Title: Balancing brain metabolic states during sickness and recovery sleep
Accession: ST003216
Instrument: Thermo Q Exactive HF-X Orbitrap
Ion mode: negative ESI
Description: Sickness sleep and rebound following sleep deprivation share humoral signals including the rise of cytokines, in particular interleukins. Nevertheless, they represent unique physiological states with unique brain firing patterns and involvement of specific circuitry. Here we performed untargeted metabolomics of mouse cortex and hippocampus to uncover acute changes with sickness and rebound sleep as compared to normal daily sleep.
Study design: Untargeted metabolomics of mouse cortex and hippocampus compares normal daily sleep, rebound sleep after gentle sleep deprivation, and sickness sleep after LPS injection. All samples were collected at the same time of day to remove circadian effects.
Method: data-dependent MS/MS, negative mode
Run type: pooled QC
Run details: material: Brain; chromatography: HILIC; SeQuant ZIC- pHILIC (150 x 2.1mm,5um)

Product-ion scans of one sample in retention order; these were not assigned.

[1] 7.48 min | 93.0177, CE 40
Strong at m/z 65.0396, 73.0115, 74.9906, 76.9876.

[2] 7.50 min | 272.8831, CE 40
Strong at m/z 116.9285.
Medium at m/z 272.8832.
Weak at m/z 61.9882, 78.9590, 99.9258, 180.8996, 236.8615, 254.8732.

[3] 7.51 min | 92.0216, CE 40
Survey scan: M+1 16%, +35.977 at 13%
Strong at m/z 75.9902.
Medium at m/z 59.9670, 74.9908, 92.0205.
Weak at m/z 60.9666, 65.0142, 76.9618.

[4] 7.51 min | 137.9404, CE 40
Strong at m/z 108.0216.
Medium at m/z 111.9373, 137.9406.
Weak at m/z 91.0190, 92.0268.

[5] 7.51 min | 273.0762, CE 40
Strong at m/z 116.9285.
Weak at m/z 61.9882, 78.9591, 99.9257, 236.8623, 254.8727.

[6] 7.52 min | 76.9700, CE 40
Strong at m/z 76.9700.
Weak at m/z 59.9671, 59.9849.

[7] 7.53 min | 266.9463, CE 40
Strong at m/z 121.9994, 165.0053, 248.9358.
Medium at m/z 125.9287, 266.9460.
Weak at m/z 83.9367, 109.9337, 124.0150, 133.9441, 152.9395, 234.2930.

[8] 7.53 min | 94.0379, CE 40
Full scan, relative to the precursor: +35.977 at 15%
Strong at m/z 76.9700, 94.0376.
Weak at m/z 66.0348.

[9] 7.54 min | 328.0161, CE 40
Strong at m/z 116.9284.
Weak at m/z 99.9258, 166.0529.

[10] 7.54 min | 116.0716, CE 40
Strong at m/z 99.9257.

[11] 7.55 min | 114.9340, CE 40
Strong at m/z 114.9340.
Medium at m/z 97.9312.
Weak at m/z 71.0136, 71.0503, 106.9584.

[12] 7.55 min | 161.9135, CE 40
Strong at m/z 115.9206.
Medium at m/z 161.9137.
